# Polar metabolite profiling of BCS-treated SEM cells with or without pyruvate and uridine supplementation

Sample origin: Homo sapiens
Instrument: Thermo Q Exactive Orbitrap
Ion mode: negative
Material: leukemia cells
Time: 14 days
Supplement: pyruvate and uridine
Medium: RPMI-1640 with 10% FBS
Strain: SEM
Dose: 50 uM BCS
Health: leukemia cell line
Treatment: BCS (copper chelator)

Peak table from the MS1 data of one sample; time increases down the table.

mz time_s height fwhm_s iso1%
299.022 502 7.3e4 4 -
398.058 502 6.5e4 4 -
244.986 502 6.0e4 11 -
305.953 502 5.4e4 4 -
371.047 503 1.9e5 9 -
344.030 503 1.6e5 8 -
361.022 503 1.5e5 8 -
305.015 503 1.2e5 10 -
345.027 503 7.6e5 9 18
160.025 503 5.1e5 14 -
384.050 503 4.0e5 3 14
319.031 503 3.7e5 10 18
381.031 503 3.6e5 33 -
389.052 503 2.0e5 9 -
374.054 503 1.8e5 11 -
403.061 503 1.3e5 17 -
375.998 503 1.2e5 8 -
373.061 503 9.0e4 19 -
380.036 503 8.4e4 6 -
360.039 503 7.9e4 8 -
616.089 503 7.8e4 6 -
281.028 503 6.5e4 8 -
402.109 503 6.1e4 3 -
586.991 503 5.9e4 4 -
88.004 505 1.1e6 17 -
390.049 505 6.6e5 11 16
145.062 505 5.9e5 9 -
378.037 505 1.8e5 9 -
397.043 505 1.1e5 12 -
216.032 505 1.0e5 8 -
191.010 505 8.7e4 14 -
342.045 505 8.5e4 5 -
423.060 505 6.0e4 20 -
358.039 506 7.8e4 6 -
409.043 506 9.0e5 18 11
379.033 506 7.4e5 9 -
390.036 506 6.9e5 9 -
392.036 506 3.9e5 9 30
406.044 506 2.4e5 18 -
408.047 506 2.1e5 20 -
405.048 506 1.2e5 11 -
425.003 506 7.0e4 5 -
418.044 506 6.3e4 5 -
487.021 506 6.2e4 5 -
164.035 506 5.8e4 29 -
247.994 507 1.4e5 14 -
139.985 508 1.2e6 6 -
114.020 508 1.7e5 41 -
427.054 508 1.4e5 15 -
664.120 508 1.2e5 8 15
134.046 508 9.3e4 21 -
423.039 508 8.4e4 11 -
249.991 508 6.4e4 8 -
217.030 508 5.8e4 6 -
112.988 509 8.1e5 6 -
143.108 509 7.9e5 8 -
165.020 509 4.1e5 33 -
154.015 509 4.0e5 33 -
157.051 509 1.5e5 38 -
116.035 509 1.5e5 39 -
264.160 509 1.4e5 35 -
177.092 509 8.6e4 29 -
424.054 509 7.6e4 15 -
201.077 509 6.7e4 8 -
290.088 509 6.3e4 9 -
116.080 509 5.7e4 18 -
143.071 511 2.2e5 30 -
201.113 511 1.2e5 29 -
152.035 511 9.1e4 26 -
231.051 511 8.8e4 11 -
578.949 511 7.8e4 12 39
390.982 511 6.9e4 16 -
167.038 511 6.2e4 12 -
246.024 511 6.1e4 9 -
562.954 511 5.7e4 12 -
155.000 512 3.1e5 41 -
304.067 512 1.9e5 14 -
110.025 512 1.7e5 30 -
546.958 512 1.2e5 8 16
136.004 512 1.2e5 18 -
138.986 512 9.5e4 29 -
297.883 512 7.3e4 14 -
123.902 512 6.1e4 17 -
353.994 512 6.0e4 12 -
244.046 512 5.9e4 12 -
136.040 514 2.4e5 30 -
145.051 514 2.3e5 54 -
159.066 514 1.5e5 32 -
141.980 514 1.4e5 14 -
199.991 514 1.4e5 27 -
295.885 514 9.8e4 15 -
176.056 514 8.5e4 8 -
100.988 514 7.6e4 9 -
353.036 514 6.7e4 9 -
117.056 514 6.6e4 26 -
142.051 514 6.2e4 18 -
291.993 514 6.1e4 14 -
382.035 514 5.9e4 12 -
129.014 514 5.6e4 12 -
364.991 515 9.4e5 3 18
260.992 515 1.9e5 6 -
426.938 515 1.8e5 3 -
362.993 515 1.8e5 3 -
275.013 515 1.6e5 3 -
350.977 515 1.1e5 6 -
426.070 515 9.9e4 15 -
276.987 515 9.3e4 6 -
416.947 515 7.9e4 6 -
419.988 515 6.7e4 23 -
129.056 515 2.6e5 32 -
201.982 515 2.0e5 30 -
277.145 515 1.5e5 33 -
348.057 515 1.2e5 12 -
199.134 515 8.9e4 27 -
114.056 515 8.8e4 23 -
294.994 515 8.5e4 39 -
372.971 515 8.2e4 16 11
343.029 515 6.6e4 32 -
129.024 515 6.2e4 18 -
323.062 517 1.9e5 15 -
123.009 517 1.3e5 41 -
197.996 517 1.2e5 24 -
96.977 517 1.2e5 30 -
201.052 517 1.1e5 6 -
277.056 517 1.1e5 52 -
127.076 517 1.1e5 29 -
405.028 517 9.3e4 17 -
172.958 517 9.2e4 20 -
113.061 517 8.4e4 27 -
261.150 517 8.3e4 30 -
118.023 517 5.8e4 12 -
133.087 517 5.7e4 18 -
112.988 518 9.9e5 12 -
115.076 518 8.4e5 38 -
166.054 518 2.8e5 30 -
308.099 518 2.1e5 14 -
123.015 518 1.7e5 32 -
92.022 518 1.2e5 29 -
185.118 518 1.2e5 29 -
118.041 518 1.1e5 27 -
205.160 518 1.0e5 26 -
561.970 518 9.5e4 11 -
151.994 518 9.5e4 26 -
127.040 518 8.3e4 26 -
155.071 518 8.1e4 14 -
173.046 518 7.5e4 24 -
152.981 518 5.5e4 8 -
118.051 520 8.1e5 9 -
80.965 520 6.2e5 33 -
171.139 520 4.3e5 32 -
129.092 520 3.8e5 32 -
157.087 520 2.4e5 33 -
227.202 520 2.4e5 34 20
93.034 520 2.0e5 29 -
226.018 520 1.7e5 26 -
95.980 520 1.6e5 33 -
143.035 520 1.4e5 36 -
137.024 520 1.4e5 36 -
151.004 520 1.4e5 11 -
211.001 520 1.3e5 12 -
98.025 520 1.3e5 32 -
241.217 520 1.2e5 31 -
125.024 520 1.2e5 23 -
163.062 520 1.2e5 29 -
215.056 520 8.8e4 20 -
336.062 520 8.6e4 11 -
162.041 520 8.2e4 24 -
233.067 520 7.6e4 14 -
93.001 520 7.4e4 27 -
103.040 520 7.4e4 26 -
142.015 520 6.3e4 17 -
237.062 520 6.1e4 9 -
170.028 520 5.4e4 23 -
199.170 521 4.4e5 32 16
123.061 521 4.2e5 11 -
395.065 521 2.8e5 12 -
368.089 521 1.8e5 8 -
235.170 521 1.1e5 31 -
150.002 521 9.8e4 27 -
387.078 521 9.4e4 8 -
177.041 521 8.9e4 11 -
346.993 521 7.8e4 13 -
74.025 521 7.6e4 11 -
308.068 521 7.0e4 9 -
163.113 521 6.6e4 21 -
564.953 521 6.5e4 17 -
191.029 521 6.2e4 11 -
268.018 521 5.5e4 6 -
369.085 523 6.3e5 8 11
337.059 523 3.3e5 12 -
381.084 523 1.4e5 13 -
375.078 523 1.2e5 11 -
221.030 523 1.0e5 18 -
197.994 523 9.8e4 26 -
311.062 523 9.6e4 9 -
371.020 523 9.5e4 16 -
379.050 523 8.9e4 11 -
199.098 523 8.8e4 26 -
394.068 523 7.6e4 8 -
126.020 523 6.8e4 6 -
